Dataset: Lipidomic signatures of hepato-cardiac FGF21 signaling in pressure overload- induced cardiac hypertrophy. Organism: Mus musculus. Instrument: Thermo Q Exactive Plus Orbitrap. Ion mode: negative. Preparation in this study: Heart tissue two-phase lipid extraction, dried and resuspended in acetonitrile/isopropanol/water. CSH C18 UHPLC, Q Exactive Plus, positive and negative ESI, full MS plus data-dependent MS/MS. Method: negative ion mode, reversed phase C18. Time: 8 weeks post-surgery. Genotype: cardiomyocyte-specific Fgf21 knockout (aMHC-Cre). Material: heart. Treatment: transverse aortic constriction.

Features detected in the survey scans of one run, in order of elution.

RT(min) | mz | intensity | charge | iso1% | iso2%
10.12 | 209.0035 | 6.2e4 | - | - | -
10.12 | 271.0212 | 6.1e4 | - | - | -
10.13 | 212.9973 | 7.6e4 | - | - | -
10.13 | 298.8673 | 7.0e4 | - | - | -
10.14 | 207.8778 | 1.9e5 | - | - | -
10.14 | 860.5440 | 9.0e4 | 1 | 55 | -
10.16 | 941.4852 | 2.7e5 | 1 | 56 | 22
10.16 | 338.8581 | 2.1e5 | - | - | -
10.16 | 332.8560 | 2.1e5 | - | - | -
10.16 | 940.4868 | 1.3e5 | - | - | -
10.16 | 201.8791 | 1.1e5 | - | - | -
10.16 | 161.9124 | 1.0e5 | - | - | -
10.16 | 176.8583 | 8.4e4 | - | - | -
10.16 | 301.8664 | 7.8e4 | - | - | -
10.17 | 330.8576 | 2.9e5 | - | - | -
10.17 | 892.4815 | 1.8e5 | 1 | 66 | -
10.17 | 203.8774 | 6.8e4 | - | - | -
10.17 | 417.0174 | 6.2e4 | - | - | -
10.18 | 195.0066 | 6.1e4 | - | - | -
10.19 | 334.8556 | 3.5e5 | - | - | -
10.19 | 178.8577 | 1.8e5 | - | - | -
10.19 | 204.8781 | 1.2e5 | - | - | -
10.19 | 243.9529 | 1.0e5 | - | - | -
10.19 | 868.4810 | 7.1e4 | - | - | -
10.19 | 152.9957 | 6.3e4 | - | - | -
10.21 | 245.8243 | 3.6e5 | - | - | -
10.21 | 778.5776 | 7.6e4 | 1 | 53 | -
10.21 | 206.8784 | 7.3e4 | - | - | -
10.21 | 451.0393 | 6.9e4 | - | - | -
10.21 | 302.8654 | 6.9e4 | - | - | -
10.21 | 917.4855 | 6.5e4 | - | - | -
10.21 | 231.0047 | 6.0e4 | - | - | -
10.22 | 248.8257 | 3.6e5 | - | - | -
10.22 | 230.9881 | 6.7e4 | - | - | -
10.23 | 730.5403 | 1.2e5 | 1 | 58 | -
10.23 | 247.8238 | 1.1e5 | - | - | -
10.25 | 866.6291 | 1.1e5 | 1 | 69 | -
10.26 | 209.8798 | 6.7e4 | - | - | -
10.27 | 335.8567 | 2.2e5 | - | - | -
10.27 | 818.5719 | 1.9e5 | - | - | -
10.27 | 176.8582 | 9.2e4 | - | - | -
10.27 | 241.8252 | 8.2e4 | - | - | -
10.27 | 746.5509 | 8.1e4 | - | - | -
10.28 | 205.8770 | 1.1e5 | - | - | -
10.28 | 202.8564 | 1.0e5 | - | - | -
10.28 | 245.8159 | 7.0e4 | - | - | -
10.28 | 253.1194 | 6.7e4 | - | - | -
10.29 | 214.8458 | 6.6e4 | - | - | -
10.29 | 313.1650 | 6.2e4 | - | - | -
10.31 | 230.9881 | 6.8e4 | - | - | -
10.32 | 210.8479 | 1.1e5 | - | - | -
10.32 | 176.8583 | 1.0e5 | - | - | -
10.32 | 160.9726 | 7.3e4 | - | - | -
10.33 | 898.4761 | 1.5e5 | - | - | -
10.33 | 211.8493 | 6.8e4 | - | - | -
10.33 | 368.9995 | 6.8e4 | - | - | -
10.33 | 889.4459 | 6.2e4 | - | - | -
10.33 | 164.9957 | 6.0e4 | - | - | -
10.35 | 899.4744 | 3.8e5 | 1 | 55 | 19
10.35 | 850.4704 | 3.7e5 | 1 | 70 | 20
10.35 | 1027.8673 | 6.2e4 | 1 | 100 | -
10.36 | 746.6155 | 1.9e5 | - | - | -
10.39 | 857.6118 | 1.7e5 | - | - | -
10.39 | 473.2828 | 1.7e5 | 1 | 33 | -
10.39 | 818.5329 | 1.1e5 | - | - | -
10.39 | 925.4265 | 6.2e4 | - | - | -
10.39 | 922.4268 | 6.0e4 | - | - | -
10.40 | 725.6423 | 1.9e5 | - | - | -
10.40 | 729.6161 | 1.9e5 | - | - | -
10.40 | 926.4260 | 1.0e5 | 1 | 54 | 76
10.41 | 866.4654 | 7.8e4 | - | - | -
10.43 | 775.5138 | 1.3e5 | - | - | -
10.44 | 829.6449 | 3.7e5 | 1 | 53 | -
10.44 | 821.6227 | 1.3e5 | - | - | -
10.45 | 806.6381 | 3.7e5 | 1 | 19 | -
10.45 | 876.4864 | 2.4e5 | 1 | 59 | 23
10.45 | 793.6004 | 1.3e5 | 1 | 41 | -
10.45 | 926.4930 | 1.3e5 | - | - | -
10.45 | 744.6004 | 1.2e5 | - | - | -
10.45 | 815.5622 | 6.5e4 | - | - | -
10.47 | 917.6070 | 2.0e5 | 1 | 73 | 28
10.47 | 952.5591 | 1.6e5 | - | - | -
10.47 | 924.4917 | 8.2e4 | - | - | -
10.47 | 954.4415 | 7.3e4 | - | - | -
10.47 | 196.8780 | 7.0e4 | - | - | -
10.49 | 820.6192 | 2.6e5 | - | - | -
10.49 | 861.5941 | 1.5e5 | 1 | 37 | -
10.49 | 951.5600 | 1.3e5 | - | - | -
10.49 | 892.4813 | 6.7e4 | 1 | 72 | -
10.49 | 709.6473 | 6.6e4 | - | - | -
10.49 | 844.5483 | 6.2e4 | - | - | -
10.50 | 762.6010 | 3.2e5 | 1 | 59 | 15
10.50 | 843.5932 | 3.0e5 | 1 | 45 | 17
10.50 | 925.4901 | 2.8e5 | - | - | -
10.50 | 839.6192 | 2.2e5 | - | - | -
10.50 | 743.5971 | 1.7e5 | - | - | -
10.50 | 871.6162 | 1.2e5 | 1 | 53 | -
10.50 | 726.6464 | 1.0e5 | - | - | -
10.50 | 235.1084 | 8.2e4 | - | - | -
10.50 | 235.9305 | 6.5e4 | - | - | -
10.50 | 230.9878 | 6.2e4 | - | - | -
10.50 | 1044.8575 | 6.2e4 | 1 | 54 | -
10.51 | 743.6109 | 2.1e5 | 1 | 66 | -
10.51 | 160.8876 | 6.0e4 | - | - | -
10.52 | 788.5608 | 2.9e5 | 1 | 51 | 15
10.52 | 742.6325 | 1.2e5 | - | - | -
10.52 | 953.5610 | 9.9e4 | 1 | 58 | -
10.52 | 150.8882 | 9.3e4 | - | - | -
10.52 | 431.0161 | 6.7e4 | - | - | -
10.55 | 162.8872 | 9.9e4 | - | - | -
10.55 | 479.0337 | 6.1e4 | - | - | -
10.56 | 802.5773 | 1.1e5 | - | - | -
10.57 | 816.6132 | 3.2e5 | 1 | 50 | -
10.57 | 746.6130 | 1.1e5 | 1 | 46 | -
10.57 | 175.8877 | 1.1e5 | - | - | -
10.57 | 703.5487 | 6.2e4 | - | - | -
10.58 | 245.0041 | 7.1e4 | - | - | -
10.58 | 180.8893 | 6.8e4 | - | - | -
10.61 | 702.5455 | 1.2e5 | - | - | -
10.64 | 240.8250 | 2.5e5 | - | - | -
10.64 | 248.8257 | 2.0e5 | - | - | -
10.64 | 183.9162 | 1.3e5 | - | - | -
10.64 | 330.8575 | 1.2e5 | - | - | -
10.64 | 198.8636 | 1.1e5 | - | - | -
10.64 | 227.9066 | 1.1e5 | - | - | -
10.64 | 182.9183 | 7.9e4 | - | - | -
10.64 | 920.5705 | 7.2e4 | 1 | 59 | -
10.64 | 746.5715 | 6.9e4 | - | - | -
10.64 | 615.0461 | 6.7e4 | - | - | -
10.64 | 171.0188 | 6.4e4 | - | - | -
10.64 | 230.9873 | 6.3e4 | - | - | -
10.64 | 391.0024 | 6.0e4 | - | - | -
10.64 | 875.5831 | 6.0e4 | - | - | -
10.66 | 246.8236 | 3.6e5 | - | - | -
10.66 | 244.8970 | 3.1e5 | - | - | -
10.66 | 245.8946 | 3.0e5 | - | - | -
10.66 | 244.8228 | 2.7e5 | - | - | -
10.66 | 336.8563 | 1.8e5 | - | - | -
10.66 | 242.8233 | 1.6e5 | - | - | -
10.66 | 818.5716 | 1.6e5 | - | - | -
10.66 | 198.9034 | 1.3e5 | - | - | -
10.66 | 245.8243 | 1.3e5 | - | - | -
10.66 | 334.8556 | 1.3e5 | - | - | -
10.66 | 333.8567 | 1.2e5 | - | - | -
10.66 | 243.9057 | 1.0e5 | - | - | -
10.66 | 359.8461 | 9.8e4 | - | - | -
10.66 | 823.5829 | 9.8e4 | - | - | -
10.66 | 217.8776 | 7.5e4 | - | - | -
10.66 | 304.8661 | 6.0e4 | - | - | -
10.66 | 403.0214 | 6.0e4 | - | - | -
10.67 | 243.8240 | 2.7e5 | - | - | -
10.67 | 199.8502 | 2.6e5 | - | - | -
10.67 | 955.5221 | 1.0e5 | 1 | 72 | -
10.68 | 226.9087 | 1.1e5 | - | - | -
10.68 | 338.8581 | 8.4e4 | - | - | -
10.68 | 200.8504 | 6.1e4 | - | - | -
10.69 | 332.8558 | 7.3e4 | - | - | -
10.70 | 819.5751 | 1.0e5 | - | - | -
10.70 | 909.6439 | 8.4e4 | - | - | -
10.70 | 794.5722 | 6.8e4 | - | - | -
10.73 | 435.0273 | 6.1e4 | - | - | -
10.74 | 342.8556 | 1.2e5 | - | - | -
10.75 | 423.0081 | 6.3e4 | - | - | -
10.76 | 231.0047 | 6.2e4 | - | - | -
10.77 | 251.1400 | 6.2e4 | - | - | -
10.80 | 224.8797 | 1.5e5 | - | - | -
10.80 | 341.8578 | 9.2e4 | - | - | -
10.80 | 209.0035 | 6.7e4 | - | - | -
10.81 | 501.0363 | 6.9e4 | - | - | -
10.81 | 163.9123 | 6.4e4 | - | - | -
10.81 | 368.9995 | 6.2e4 | - | - | -
10.82 | 212.9973 | 7.5e4 | - | - | -
10.82 | 874.4755 | 7.1e4 | - | - | -
10.82 | 515.0149 | 6.5e4 | - | - | -
10.82 | 289.0118 | 6.3e4 | - | - | -
10.83 | 772.5873 | 2.4e5 | - | - | -
10.83 | 337.0298 | 9.1e4 | - | - | -
10.83 | 894.6243 | 7.3e4 | - | - | -
10.83 | 827.4733 | 6.9e4 | - | - | -
10.83 | 403.0214 | 6.8e4 | - | - | -
10.83 | 593.0435 | 6.7e4 | - | - | -
10.83 | 451.0392 | 6.6e4 | - | - | -
10.83 | 474.2864 | 6.4e4 | - | - | -
10.83 | 477.0182 | 6.1e4 | - | - | -
10.84 | 279.1716 | 1.0e5 | - | - | -
10.84 | 204.9885 | 8.1e4 | - | - | -
10.84 | 517.0309 | 6.0e4 | - | - | -
10.85 | 166.8900 | 8.2e4 | - | - | -
10.85 | 983.5405 | 6.6e4 | - | - | -
10.85 | 230.9881 | 6.4e4 | - | - | -
10.86 | 875.4734 | 1.9e5 | 1 | 58 | -
10.86 | 826.4701 | 1.2e5 | - | - | -
10.86 | 333.0185 | 8.5e4 | - | - | -
10.86 | 321.0181 | 6.3e4 | - | - | -
10.86 | 369.0361 | 6.1e4 | - | - | -
10.87 | 980.5393 | 1.8e5 | - | - | -
10.87 | 176.0706 | 7.9e4 | - | - | -
10.87 | 747.6124 | 6.1e4 | - | - | -
10.90 | 982.5396 | 1.5e5 | - | - | -
10.90 | 613.0498 | 6.2e4 | - | - | -
10.91 | 900.5958 | 1.5e5 | - | - | -
10.91 | 746.6153 | 1.3e5 | - | - | -
10.92 | 756.5558 | 2.5e5 | 1 | 46 | -
10.92 | 163.8885 | 6.3e4 | - | - | -
10.93 | 946.5858 | 1.8e5 | 1 | 67 | -
10.93 | 822.5804 | 1.5e5 | - | - | -
10.94 | 981.5382 | 2.4e5 | - | - | -
10.94 | 769.6247 | 8.1e4 | - | - | -
10.94 | 349.0133 | 7.0e4 | - | - | -
10.94 | 307.0024 | 6.6e4 | - | - | -
10.94 | 675.0472 | 6.6e4 | - | - | -
10.94 | 340.8600 | 6.5e4 | - | - | -
10.95 | 779.5801 | 3.0e5 | 1 | 30 | -
10.95 | 224.9951 | 7.1e4 | - | - | -
10.97 | 849.5985 | 2.2e5 | - | - | -
10.98 | 773.5899 | 1.1e5 | - | - | -
11.00 | 161.8882 | 9.0e4 | - | - | -
11.00 | 764.5606 | 6.2e4 | - | - | -
11.01 | 746.6153 | 1.2e5 | - | - | -
11.01 | 850.6014 | 1.2e5 | - | - | -
11.02 | 397.0310 | 7.4e4 | - | - | -
11.03 | 533.0426 | 6.8e4 | - | - | -
11.03 | 641.0448 | 6.1e4 | - | - | -
11.05 | 245.0042 | 6.8e4 | - | - | -
11.05 | 230.9880 | 6.4e4 | - | - | -
11.06 | 220.9837 | 7.4e4 | - | - | -
11.13 | 768.5561 | 1.8e5 | 1 | 55 | -
11.14 | 724.5201 | 1.3e5 | 1 | 47 | -
11.15 | 627.5325 | 2.6e5 | 1 | 38 | -
11.18 | 527.0348 | 6.2e4 | - | - | -
11.21 | 359.8461 | 9.7e4 | - | - | -
11.21 | 230.9876 | 6.1e4 | - | - | -
11.22 | 883.6279 | 2.1e5 | - | - | -
11.22 | 358.8483 | 6.5e4 | - | - | -
11.23 | 178.8578 | 1.2e5 | - | - | -
11.23 | 746.6155 | 8.0e4 | - | - | -
11.26 | 228.9052 | 7.9e4 | - | - | -
11.26 | 1249.8168 | 7.5e4 | 1 | 75 | -
11.27 | 176.8865 | 9.9e4 | - | - | -
11.28 | 159.8837 | 3.0e5 | - | - | -
11.28 | 183.8551 | 6.4e4 | - | - | -
11.28 | 884.6310 | 6.4e4 | - | - | -
11.28 | 463.0225 | 6.2e4 | - | - | -
11.31 | 908.6403 | 1.1e5 | - | - | -
11.34 | 909.6436 | 7.1e4 | - | - | -
11.34 | 764.5608 | 6.4e4 | - | - | -
11.36 | 178.8577 | 1.2e5 | - | - | -
11.41 | 802.5770 | 2.1e5 | 1 | 74 | 29
11.45 | 215.8453 | 7.0e4 | - | - | -
11.46 | 212.9974 | 7.0e4 | - | - | -
11.49 | 161.8928 | 4.1e5 | - | - | -
11.49 | 330.8576 | 2.5e5 | - | - | -
11.60 | 183.9162 | 2.0e5 | - | - | -
11.60 | 308.9980 | 6.1e4 | - | - | -
11.61 | 817.6454 | 3.1e5 | 1 | 52 | -
11.63 | 753.5642 | 1.6e5 | - | - | -
11.65 | 800.6270 | 2.3e5 | 1 | 57 | 17
11.65 | 653.5482 | 2.0e5 | 1 | 42 | -
11.65 | 806.6487 | 1.5e5 | 1 | 26 | -
11.68 | 752.5607 | 3.5e5 | - | - | -
11.68 | 806.5717 | 1.9e5 | 1 | 56 | -
11.68 | 750.5343 | 1.3e5 | 1 | 49 | -
11.68 | 376.8362 | 1.0e5 | - | - | -
11.68 | 177.8879 | 6.0e4 | - | - | -
11.69 | 805.6455 | 2.8e5 | - | - | -
11.69 | 244.8291 | 6.7e4 | - | - | -
11.69 | 754.5670 | 6.5e4 | - | - | -
11.71 | 212.9101 | 1.3e5 | - | - | -
11.71 | 241.8252 | 7.7e4 | - | - | -
11.71 | 245.8159 | 6.8e4 | - | - | -
11.72 | 178.8577 | 1.5e5 | - | - | -
11.72 | 890.6294 | 8.6e4 | - | - | -
11.72 | 844.4811 | 7.2e4 | - | - | -
11.73 | 893.4855 | 1.0e5 | 1 | 60 | -
11.73 | 349.8171 | 8.9e4 | - | - | -
11.75 | 812.5823 | 8.2e4 | 1 | 56 | -
11.78 | 884.6402 | 9.2e4 | - | - | -
11.80 | 172.8886 | 8.3e4 | - | - | -
11.80 | 242.8164 | 6.2e4 | - | - | -
11.81 | 186.8870 | 2.8e5 | - | - | -
11.81 | 176.8583 | 7.0e4 | - | - | -
11.81 | 399.0101 | 6.9e4 | - | - | -
11.85 | 227.9066 | 1.7e5 | - | - | -
11.85 | 202.8564 | 1.2e5 | - | - | -
11.85 | 210.8479 | 8.8e4 | - | - | -
11.86 | 330.8576 | 2.8e5 | 1 | 13 | -
11.86 | 240.9112 | 1.2e5 | - | - | -
11.86 | 184.8629 | 7.5e4 | - | - | -
11.87 | 248.8256 | 4.2e5 | - | - | -
11.87 | 334.8556 | 4.0e5 | - | - | -
11.87 | 200.8504 | 1.9e5 | - | - | -
11.87 | 236.8415 | 9.3e4 | - | - | -
11.87 | 197.8557 | 9.0e4 | - | - | -
11.87 | 176.8582 | 7.1e4 | - | - | -
11.88 | 1381.8584 | 9.4e4 | - | - | -
11.91 | 164.8943 | 3.9e5 | - | - | -
11.91 | 764.5607 | 2.7e5 | 1 | 48 | 14
11.91 | 178.8576 | 1.3e5 | - | - | -
11.91 | 274.8960 | 1.0e5 | - | - | -
11.91 | 337.8561 | 7.5e4 | - | - | -
11.92 | 198.8636 | 2.3e5 | - | - | -
11.92 | 160.8850 | 2.0e5 | - | - | -
11.92 | 1382.8614 | 7.1e4 | - | - | -
11.96 | 778.5769 | 1.8e5 | - | - | -
11.96 | 850.5614 | 6.4e4 | 1 | 59 | -
11.99 | 845.6671 | 9.1e4 | - | - | -
11.99 | 196.8781 | 6.0e4 | - | - | -
12.02 | 820.5873 | 9.2e4 | - | - | -
12.04 | 794.5716 | 4.3e5 | 1 | 51 | 15
12.04 | 1355.8424 | 6.1e4 | 1 | 89 | -
12.05 | 226.9087 | 1.2e5 | - | - | -
12.07 | 966.5748 | 9.4e4 | 1 | 71 | -
12.07 | 931.6229 | 7.6e4 | 1 | 77 | -
12.07 | 790.5767 | 7.5e4 | - | - | -
12.08 | 212.9973 | 7.2e4 | - | - | -
12.09 | 636.5579 | 9.8e4 | - | - | -
12.09 | 182.9183 | 9.8e4 | - | - | -
12.09 | 834.6351 | 9.1e4 | - | - | -
12.09 | 339.0086 | 8.6e4 | - | - | -
12.12 | 218.8773 | 1.4e5 | - | - | -
12.12 | 857.6764 | 9.7e4 | - | - | -
12.13 | 771.5748 | 4.1e5 | - | - | -
12.13 | 875.6872 | 2.8e5 | 1 | 52 | -
12.15 | 178.8577 | 1.2e5 | - | - | -
12.15 | 183.8550 | 6.2e4 | - | - | -
12.18 | 849.6712 | 1.2e5 | 1 | 42 | -
12.19 | 244.9034 | 7.8e4 | - | - | -
12.20 | 772.5780 | 9.6e4 | - | - | -
12.20 | 790.5977 | 8.1e4 | - | - | -
12.24 | 176.8583 | 7.9e4 | - | - | -
12.27 | 221.8782 | 1.4e5 | - | - | -
12.28 | 184.8887 | 4.0e5 | - | - | -
12.28 | 192.8895 | 3.1e5 | - | - | -
12.28 | 178.8577 | 1.5e5 | - | - | -
12.28 | 919.6642 | 7.4e4 | - | - | -
12.30 | 820.6082 | 1.2e5 | 1 | 49 | -
12.31 | 216.8791 | 2.4e5 | - | - | -
12.31 | 206.9719 | 7.0e4 | - | - | -
12.31 | 245.9033 | 6.4e4 | - | - | -
12.31 | 300.8656 | 6.1e4 | - | - | -
12.32 | 189.8880 | 2.8e5 | - | - | -
12.32 | 219.8780 | 2.1e5 | - | - | -
12.32 | 178.8577 | 1.5e5 | - | - | -
12.33 | 918.6611 | 1.2e5 | - | - | -
12.33 | 197.8513 | 1.0e5 | - | - | -
12.35 | 339.7882 | 6.4e4 | - | - | -
12.36 | 1185.7366 | 1.6e5 | 1 | 75 | -
12.36 | 192.8554 | 7.0e4 | - | - | -
12.37 | 220.8769 | 2.3e5 | - | - | -
12.37 | 216.8532 | 2.0e5 | - | - | -
12.37 | 218.8773 | 1.3e5 | - | - | -
12.38 | 892.6452 | 1.1e5 | - | - | -
12.38 | 195.8543 | 8.5e4 | - | - | -
12.39 | 222.8776 | 3.7e5 | - | - | -
12.39 | 173.8813 | 9.9e4 | - | - | -
12.39 | 366.8073 | 6.4e4 | - | - | -
12.41 | 826.6084 | 7.5e4 | - | - | -
12.43 | 171.8842 | 2.6e5 | - | - | -
12.43 | 219.8747 | 1.7e5 | - | - | -
12.43 | 341.8847 | 1.5e5 | - | - | -
12.43 | 210.8479 | 9.2e4 | - | - | -
12.44 | 846.6237 | 3.8e5 | - | - | -
12.44 | 158.8919 | 3.6e5 | - | - | -
12.44 | 158.8848 | 3.0e5 | - | - | -
12.44 | 247.8922 | 1.6e5 | - | - | -
12.44 | 825.6050 | 1.6e5 | - | - | -
12.44 | 180.9724 | 6.8e4 | - | - | -
12.46 | 740.5607 | 8.8e4 | 1 | 47 | -
12.46 | 176.8583 | 7.8e4 | - | - | -
12.46 | 212.9973 | 6.3e4 | - | - | -
12.47 | 333.8566 | 4.1e5 | - | - | -
12.47 | 893.6483 | 6.1e4 | - | - | -
12.48 | 847.6271 | 2.0e5 | 1 | 29 | -
12.48 | 249.8258 | 6.2e4 | - | - | -
12.51 | 335.8567 | 2.4e5 | - | - | -
12.52 | 338.8581 | 2.4e5 | - | - | -
12.52 | 816.6135 | 9.5e4 | - | - | -
12.52 | 369.0362 | 6.1e4 | - | - | -
12.55 | 155.8858 | 2.7e5 | - | - | -
12.55 | 245.0041 | 6.1e4 | - | - | -
12.57 | 247.8237 | 1.2e5 | - | - | -
12.58 | 843.5933 | 2.1e5 | - | - | -
12.58 | 870.5638 | 1.1e5 | - | - | -
12.58 | 259.9010 | 8.9e4 | - | - | -
12.59 | 610.5613 | 1.1e5 | - | - | -
12.59 | 243.9529 | 1.0e5 | - | - | -
12.59 | 723.5357 | 7.6e4 | - | - | -
12.61 | 332.8560 | 2.1e5 | - | - | -
12.61 | 725.6421 | 1.1e5 | - | - | -
12.61 | 1141.8442 | 8.4e4 | 1 | 74 | -
12.61 | 581.5267 | 7.7e4 | - | - | -
12.61 | 953.5097 | 7.6e4 | - | - | -
12.62 | 745.6110 | 3.1e5 | - | - | -
12.62 | 902.5020 | 2.6e5 | 1 | 64 | -
12.62 | 178.8576 | 1.7e5 | - | - | -
12.62 | 950.5075 | 1.5e5 | - | - | -
12.62 | 861.5942 | 1.2e5 | - | - | -
12.62 | 176.8582 | 1.2e5 | - | - | -
12.62 | 302.8653 | 9.5e4 | - | - | -
12.62 | 212.9972 | 6.5e4 | - | - | -
